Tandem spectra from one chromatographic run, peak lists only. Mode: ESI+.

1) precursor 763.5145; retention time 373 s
m/z (Th),rel. int.
761.588,24
760.586,41
185.076,7
184.073,100
101.070,5

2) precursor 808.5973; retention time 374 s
m/z (Th),rel. int.
751.526,5
750.504,4
749.499,5
625.529,4
184.073,100
146.980,5

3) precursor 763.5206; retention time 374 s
m/z (Th),rel. int.
761.588,23
760.585,38
185.076,6
184.074,100
101.069,9

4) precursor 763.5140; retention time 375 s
m/z (Th),rel. int.
761.586,25
760.586,38
185.075,10
184.073,100
101.069,5

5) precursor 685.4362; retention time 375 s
m/z (Th),rel. int.
685.435,100
519.268,1
429.086,1
408.407,1
299.202,1
293.166,1
269.112,1
184.072,1
161.135,1
158.988,1
85.064,1

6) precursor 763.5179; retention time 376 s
m/z (Th),rel. int.
761.585,16
760.582,33
185.077,6
184.073,100
101.069,9

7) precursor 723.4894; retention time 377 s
m/z (Th),rel. int.
687.445,4
686.441,33
685.437,100
663.454,10
551.328,4

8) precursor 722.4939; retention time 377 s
m/z (Th),rel. int.
686.440,31
685.436,100
664.466,8
663.454,16
608.395,5
607.392,6
551.330,5
495.262,5

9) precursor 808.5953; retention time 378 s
m/z (Th),rel. int.
750.563,5
750.511,6
749.519,8
625.510,9
603.533,13
382.298,4
185.075,6
184.073,100
146.983,7

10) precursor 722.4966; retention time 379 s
m/z (Th),rel. int.
686.441,28
685.437,100
664.454,9
663.458,17
607.389,9
551.326,5
495.266,5

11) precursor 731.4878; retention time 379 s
m/z (Th),rel. int.
704.455,6
688.465,15
687.443,100
686.537,5
686.441,41
686.354,7
675.427,5
662.140,5
646.306,5
561.442,5
502.942,5
478.354,6
433.857,7
394.819,6
390.758,9
384.334,5
336.973,6
297.238,7
284.802,5
278.214,5
184.074,16
140.904,5

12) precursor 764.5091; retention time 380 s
m/z (Th),rel. int.
762.598,9
761.592,19
760.592,28
185.075,16
184.073,100
101.070,27

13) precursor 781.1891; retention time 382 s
m/z (Th),rel. int.
781.190,18
723.497,7
599.501,4
447.114,5
371.105,4
184.072,100
146.982,9

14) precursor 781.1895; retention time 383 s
m/z (Th),rel. int.
781.192,100
724.506,9
685.451,7
599.501,17
577.523,8
505.105,6
446.125,5
430.081,9
429.079,7
373.111,11
372.103,8
371.101,9
357.068,6
356.068,15
355.070,9
300.064,8
282.043,5
281.058,6
241.078,5
207.032,5
184.072,99
146.983,6

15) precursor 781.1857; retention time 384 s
m/z (Th),rel. int.
781.187,95
779.639,4
723.490,6
721.473,5
599.496,7
505.103,6
448.119,5
446.127,6
431.096,7
373.106,4
371.101,14
361.269,5
356.075,9
355.081,5
328.823,4
299.068,6
281.054,7
266.999,5
223.063,11
184.073,100
124.998,4
124.085,5

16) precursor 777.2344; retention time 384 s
m/z (Th),rel. int.
774.663,14
773.656,10
723.486,13
519.154,11
505.101,11
445.115,10
429.081,9
415.032,9
374.099,11
373.099,10
372.109,19
371.101,60
361.026,14
359.030,19
357.063,12
355.068,59
301.062,13
299.059,15
297.083,26
281.052,13
266.998,14
184.073,100

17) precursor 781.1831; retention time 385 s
m/z (Th),rel. int.
781.187,81
723.488,14
599.497,6
597.475,5
577.526,7
396.833,5
373.105,7
372.087,6
371.121,5
371.095,5
361.032,5
356.073,6
355.062,6
341.020,6
281.049,5
225.040,5
224.059,5
223.067,6
185.073,8
184.072,100
146.982,7
80.950,5

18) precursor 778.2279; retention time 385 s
m/z (Th),rel. int.
776.658,22
775.665,17
774.657,20
599.506,19
505.101,17
447.130,18
445.121,38
429.084,42
389.114,23
372.092,19
371.103,62
367.348,16
356.072,32
355.069,100
299.061,54
297.080,17
225.038,16
223.061,16
185.076,26
184.073,95
146.982,23
86.096,17

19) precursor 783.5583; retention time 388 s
m/z (Th),rel. int.
781.189,7
184.073,100

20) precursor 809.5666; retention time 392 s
m/z (Th),rel. int.
809.577,30
807.638,6
807.553,4
750.529,7
749.510,23
625.517,9
604.525,4
184.073,100

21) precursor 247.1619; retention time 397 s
m/z (Th),rel. int.
235.907,6
228.054,5
205.989,4
205.160,5
203.909,4
199.985,6
148.088,14
141.897,5
136.021,6
124.087,100
120.001,5

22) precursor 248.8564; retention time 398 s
m/z (Th),rel. int.
247.168,14
242.870,6
231.105,6
158.999,6
148.080,7
125.085,16
124.088,100
107.963,6
80.947,37

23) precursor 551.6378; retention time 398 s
m/z (Th),rel. int.
551.632,100
549.727,8
536.054,9
497.026,8
402.732,8
380.186,8
374.802,9
353.036,9
348.122,14
322.705,14
320.114,10
299.328,9
268.818,10
228.985,15
223.093,9
216.925,16
212.175,16
192.899,10
186.011,13
148.981,9
135.115,11
98.919,10

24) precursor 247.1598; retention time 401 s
m/z (Th),rel. int.
247.163,12
226.958,9
196.865,6
189.119,12
165.112,4
150.050,5
148.084,4
125.089,14
124.086,100
124.063,4

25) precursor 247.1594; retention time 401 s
m/z (Th),rel. int.
239.907,7
237.901,6
206.139,15
189.112,7
163.903,6
147.964,6
138.983,6
125.091,19
124.087,100
116.961,6
116.857,4
80.948,26

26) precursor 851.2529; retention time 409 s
m/z (Th),rel. int.
847.464,22
835.237,28
830.847,23
622.896,23
583.010,24
466.901,24
416.841,24
373.096,50
372.106,71
371.107,100
356.077,47
355.065,96
352.800,31
299.076,33
297.085,52
281.051,41
267.001,22
264.767,25
209.008,27
191.038,28
184.075,40
150.051,25

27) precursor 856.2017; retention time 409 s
m/z (Th),rel. int.
856.207,100
776.966,9
744.625,9
737.301,16
523.772,9
520.860,12
504.346,8
485.004,9
447.130,13
431.092,11
417.068,10
397.031,12
394.802,10
390.091,10
373.102,9
355.149,12
355.070,21
355.000,11
354.756,10
350.898,9
257.984,10
196.866,11

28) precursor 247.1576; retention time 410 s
m/z (Th),rel. int.
235.906,10
231.145,6
224.134,10
212.868,8
189.117,15
162.964,8
125.090,8
124.131,5
124.087,100
90.978,8
80.945,8

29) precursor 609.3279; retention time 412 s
m/z (Th),rel. int.
607.702,21
607.401,21
606.695,26
563.551,48
497.328,21
444.943,24
443.728,31
443.041,22
439.064,26
418.996,21
386.997,25
381.293,31
324.809,23
278.804,34
248.874,24
216.923,41
206.894,35
191.904,30
190.900,86
107.966,86
82.947,24
80.947,100

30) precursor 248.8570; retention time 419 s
m/z (Th),rel. int.
247.245,4
247.167,16
137.086,5
125.090,16
124.087,100
82.945,4
80.948,25

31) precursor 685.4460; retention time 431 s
m/z (Th),rel. int.
685.439,100
569.385,13
546.758,11
519.134,7
481.222,7
478.893,9
476.998,10
433.095,7
402.727,7
393.049,7
388.087,7
353.877,7
326.776,7
320.956,8
313.112,7
300.869,9
226.950,7
210.846,9
206.898,7
190.904,11
158.962,18
80.947,8

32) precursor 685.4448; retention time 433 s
m/z (Th),rel. int.
683.534,77
683.140,68
662.344,73
569.324,70
561.422,75
546.657,64
537.897,84
525.253,66
492.828,75
477.976,66
474.862,77
459.290,95
450.952,73
443.419,68
430.103,61
391.975,100
359.028,70
352.907,61
346.930,59
311.919,59
282.817,68
225.039,73

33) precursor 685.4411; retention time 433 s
m/z (Th),rel. int.
685.446,100
641.181,7
519.143,8
516.992,8
516.852,6
515.221,8
485.081,7
478.768,6
472.937,6
456.116,7
411.115,8
400.742,10
381.318,6
355.067,13
352.799,7
350.964,7
349.840,10
341.004,7
319.226,10
226.958,11
222.043,6
201.024,7

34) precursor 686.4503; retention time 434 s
m/z (Th),rel. int.
683.461,63
650.413,88
629.423,84
617.454,58
518.339,74
411.250,65
366.843,65
355.072,100
330.937,51
327.962,72
321.140,70
317.939,51
314.868,74
311.010,53
290.834,84
281.038,79
268.936,70
216.925,84
188.904,84
181.872,79
179.030,63
140.067,91

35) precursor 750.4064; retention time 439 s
m/z (Th),rel. int.
746.393,10
712.374,15
711.385,19
710.382,63
709.383,100
695.337,9
694.593,11
610.946,11
595.302,12
590.552,12
567.110,11
552.895,21
522.060,10
429.743,11
390.965,10
388.198,10
370.350,11
350.808,11
248.846,11
242.974,11
233.927,12
223.888,9

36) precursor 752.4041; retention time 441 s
m/z (Th),rel. int.
750.813,8
727.375,11
712.387,37
711.384,54
710.383,48
709.385,100
694.351,8
693.341,20
588.902,10
515.992,8
487.175,9
471.145,8
467.119,8
357.155,8
352.901,10
352.040,8
351.076,7
307.891,10
256.902,11
256.801,9
243.039,9
207.112,8

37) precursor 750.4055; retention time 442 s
m/z (Th),rel. int.
730.738,9
713.379,18
712.380,32
711.385,26
710.383,69
709.377,100
709.183,8
693.351,9
685.433,8
633.431,8
514.877,9
471.147,10
456.838,7
387.216,15
340.898,7
328.956,7
281.912,8
247.944,7
203.061,7
159.972,7
147.116,7
88.049,7

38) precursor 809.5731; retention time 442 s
m/z (Th),rel. int.
751.568,10
749.525,15
746.833,8
626.568,7
626.518,10
625.509,13
593.023,14
591.483,8
524.374,8
467.261,7
390.771,9
359.842,14
328.946,9
315.148,8
289.243,7
238.043,8
233.074,9
185.070,10
184.072,100
161.021,15
146.981,27
138.902,8

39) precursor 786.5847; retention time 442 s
m/z (Th),rel. int.
784.590,5
783.586,10
185.078,12
184.073,100
146.983,5
124.997,5

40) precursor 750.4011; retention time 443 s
m/z (Th),rel. int.
712.385,14
711.387,38
710.819,10
710.382,41
709.383,100
709.236,12
696.347,11
694.340,14
693.344,30
661.072,17
655.309,11
590.260,11
487.177,13
449.119,16
442.183,10
414.785,10
410.353,9
334.051,11
333.265,9
331.145,11
299.028,9
219.094,15

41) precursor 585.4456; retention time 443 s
m/z (Th),rel. int.
585.448,100
583.276,30
515.884,24
474.730,20
448.731,33
416.758,21
410.751,35
409.853,20
356.822,32
350.966,23
333.166,22
313.945,32
309.130,31
299.151,24
283.263,31
278.985,31
273.961,20
260.825,23
249.112,36
217.129,29
183.996,37
176.029,33

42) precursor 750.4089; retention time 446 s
m/z (Th),rel. int.
712.391,18
711.384,20
710.383,44
709.382,100
695.341,22
693.352,12
670.997,8
581.215,7
521.214,7
486.687,7
441.292,8
412.847,10
339.002,8
292.277,7
226.948,15
221.215,7
218.918,7
203.169,6
184.075,13
152.144,7
151.108,7
146.980,7

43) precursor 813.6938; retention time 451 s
m/z (Th),rel. int.
813.684,12
810.597,6
626.595,5
186.084,5
185.078,16
184.074,100
124.999,7
81.104,6

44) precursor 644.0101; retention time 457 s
m/z (Th),rel. int.
644.009,100
640.975,5
621.683,10
584.708,9
573.575,7
500.731,7
467.276,9
434.732,7
408.724,7
406.696,7
380.146,9
299.897,9
281.857,8
264.266,12
250.885,5

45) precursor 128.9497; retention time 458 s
m/z (Th),rel. int.
128.951,100
119.959,8
118.969,6
100.929,5
97.967,7
90.950,8
88.966,7
86.961,8
85.006,11

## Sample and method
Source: Homo sapiens
MS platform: maXis
Data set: DrugMetabolism
